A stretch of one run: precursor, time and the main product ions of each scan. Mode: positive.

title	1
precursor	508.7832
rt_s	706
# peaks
158.958/248
226.948/1000
227.968/214
270.302/277
270.983/210
304.893/303
439.147/315
506.257/252
506.328/307
506.525/223

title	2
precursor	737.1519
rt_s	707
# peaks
158.965/117
173.157/92
226.949/1000
362.926/236
430.913/470
498.903/185
566.895/214
702.861/100
735.485/224
735.571/211

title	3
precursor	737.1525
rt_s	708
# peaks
158.962/168
226.951/1000
362.926/138
430.912/263
498.893/225
499.909/147
566.880/422
567.890/131
634.878/177
735.484/179

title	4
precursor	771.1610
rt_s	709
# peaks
158.963/442
159.973/92
226.949/1000
362.926/372
430.915/402
498.900/655
499.901/134
566.886/359
634.883/108
702.869/94

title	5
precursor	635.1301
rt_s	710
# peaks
158.962/498
226.951/1000
294.938/134
362.925/375
430.916/494
431.924/94
498.903/243
566.883/104
632.549/104
633.414/270

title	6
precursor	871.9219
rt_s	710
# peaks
158.964/331
226.949/553
362.923/344
430.910/293
533.253/583
566.884/138
592.272/284
593.276/1000
594.274/170
595.278/151

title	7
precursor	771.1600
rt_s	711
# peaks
158.964/297
226.949/1000
227.953/101
362.921/229
430.913/326
498.899/291
566.888/274
567.895/125
634.883/78
702.869/171

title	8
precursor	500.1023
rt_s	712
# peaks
158.962/315
226.949/1000
227.951/48
252.872/42
271.331/56
294.940/112
362.921/194
496.578/53
497.574/102

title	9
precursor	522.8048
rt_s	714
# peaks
100.112/722
158.965/567
270.314/1000
318.871/800
320.865/889
362.923/700
365.807/578
388.853/700
456.828/567
520.577/822

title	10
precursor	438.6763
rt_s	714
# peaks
98.003/478
226.951/750
232.898/381
242.283/555
286.989/435
371.163/1000
374.155/543
379.245/413
390.169/424

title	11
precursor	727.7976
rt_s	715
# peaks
139.030/232
226.948/486
301.148/232
430.927/236
566.892/223
592.818/314
660.802/259
685.428/1000
686.440/400
687.440/223

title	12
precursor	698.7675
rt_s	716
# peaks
158.962/295
226.949/1000
227.956/73
294.937/104
311.294/84
362.923/260
430.910/449
498.905/146
566.887/218
634.887/68

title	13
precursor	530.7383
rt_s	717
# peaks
151.863/91
158.962/242
226.949/1000
227.955/135
362.921/137
430.908/397
496.327/84
498.795/85
523.405/85
528.543/207

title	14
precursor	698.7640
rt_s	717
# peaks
147.847/74
158.959/193
226.950/1000
362.927/142
430.910/372
498.903/137
566.888/331
567.885/71
634.877/85
696.681/65

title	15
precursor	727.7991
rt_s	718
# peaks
158.959/392
226.948/619
362.927/440
430.916/407
431.915/209
456.416/198
685.433/1000
686.439/513
724.031/205
726.038/454

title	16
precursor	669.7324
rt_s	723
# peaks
158.964/272
226.950/1000
226.980/127
283.263/118
301.170/134
311.295/121
362.926/388
430.914/203
498.902/92
567.898/116

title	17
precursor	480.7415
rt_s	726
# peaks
107.963/735
185.898/594
256.285/687
372.150/656
411.050/687
411.116/781
413.118/750
447.078/735
478.524/1000
479.225/687

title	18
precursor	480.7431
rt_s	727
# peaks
90.978/789
226.946/1000
239.138/648
281.902/648
307.153/648
396.689/634
450.741/845
478.318/803
478.537/676
478.775/662

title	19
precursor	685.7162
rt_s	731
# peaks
226.947/1000

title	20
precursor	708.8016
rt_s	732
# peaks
439.202/272
495.268/1000
496.272/264
551.329/350
552.335/207
607.393/226
608.394/193
663.457/654
664.457/291
665.467/182

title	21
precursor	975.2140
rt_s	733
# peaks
158.965/147
226.950/1000
294.937/279
362.926/353
363.935/139
430.910/293
498.903/225
702.868/238
770.855/130
838.846/359

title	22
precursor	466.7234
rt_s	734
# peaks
76.008/571
159.967/519
177.040/546
214.246/481
215.264/468
226.947/597
352.685/494
430.903/468
453.039/571
464.512/1000

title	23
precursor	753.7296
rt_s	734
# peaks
226.951/130
362.930/76
685.437/1000
686.441/281
687.436/132
688.442/94
709.371/207
710.384/151
712.382/83
751.510/79

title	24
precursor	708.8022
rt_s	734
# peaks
439.206/122
495.265/611
496.268/224
551.327/271
552.331/130
607.390/150
608.394/82
663.454/1000
664.456/430
665.460/129

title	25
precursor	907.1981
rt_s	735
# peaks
158.964/113
226.951/1000
241.177/96
294.935/91
362.923/172
430.913/98
498.899/96
634.878/285
702.871/123
770.856/143

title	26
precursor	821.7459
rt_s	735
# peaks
157.083/96
161.108/188
226.949/254
430.912/201
489.325/95
685.433/1000
686.440/658
687.441/220
688.457/85
703.879/86

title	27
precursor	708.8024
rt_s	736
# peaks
439.202/97
495.266/524
496.270/125
551.328/251
552.331/87
607.391/139
663.455/1000
664.459/317
665.460/71

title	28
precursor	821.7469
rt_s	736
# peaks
158.963/141
161.107/167
226.953/282
362.927/85
430.912/138
613.189/77
634.883/108
685.438/1000
686.439/393
687.437/121

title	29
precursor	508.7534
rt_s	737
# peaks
226.956/770
254.797/422
256.265/541
257.262/1000
284.294/570
371.159/896
439.146/815
440.868/393
506.424/496
506.608/430

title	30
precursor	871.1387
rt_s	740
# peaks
158.961/207
226.950/1000
430.915/190
498.910/197
533.246/214
592.272/203
593.283/331
702.865/158
704.874/175
770.858/147

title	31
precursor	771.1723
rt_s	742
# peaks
158.963/185
226.950/1000
294.934/174
362.925/354
430.911/645
498.899/427
566.883/289
567.885/118
634.888/121
702.865/151

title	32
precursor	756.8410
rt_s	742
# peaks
158.960/344
226.948/1000
362.928/367
430.902/312
634.874/256
685.431/507
686.435/577
687.442/353
711.379/307
712.388/386

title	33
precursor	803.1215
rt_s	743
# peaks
132.983/103
146.116/442
226.949/1000
227.952/170
362.924/537
367.153/107
430.914/307
498.902/505
566.884/103
801.569/126

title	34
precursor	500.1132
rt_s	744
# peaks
90.977/48
158.962/141
159.968/42
184.888/48
226.950/1000
227.949/59
294.941/68
362.926/179
416.988/42
497.573/48

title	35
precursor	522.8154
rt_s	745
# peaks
141.144/414
218.916/448
226.946/414
270.309/1000
271.315/707
362.926/724
384.198/595
388.967/465
520.582/629
521.310/535

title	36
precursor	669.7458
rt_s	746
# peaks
158.961/124
226.949/1000
227.949/116
282.985/133
362.925/495
430.915/362
432.904/88
498.902/383
566.897/210
666.476/88

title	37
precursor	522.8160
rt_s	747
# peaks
216.922/634
252.867/619
254.282/676
270.317/1000
277.182/704
388.848/634
452.310/676
492.552/718
501.889/676
520.575/732

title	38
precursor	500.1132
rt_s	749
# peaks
158.962/191
162.938/66
226.951/1000
228.955/63
294.940/63
362.927/171
388.851/43
430.915/55
496.568/55
497.575/120

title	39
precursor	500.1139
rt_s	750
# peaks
158.963/185
226.950/1000
227.958/69
228.956/61
294.936/42
362.926/133
430.909/63
497.575/62

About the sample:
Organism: Cyanobacteria
MS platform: maXis
Preparation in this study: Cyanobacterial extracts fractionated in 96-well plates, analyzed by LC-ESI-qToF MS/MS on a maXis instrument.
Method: LC-ESI-qToF MS/MS, maXis
Project: Cyanobacteria
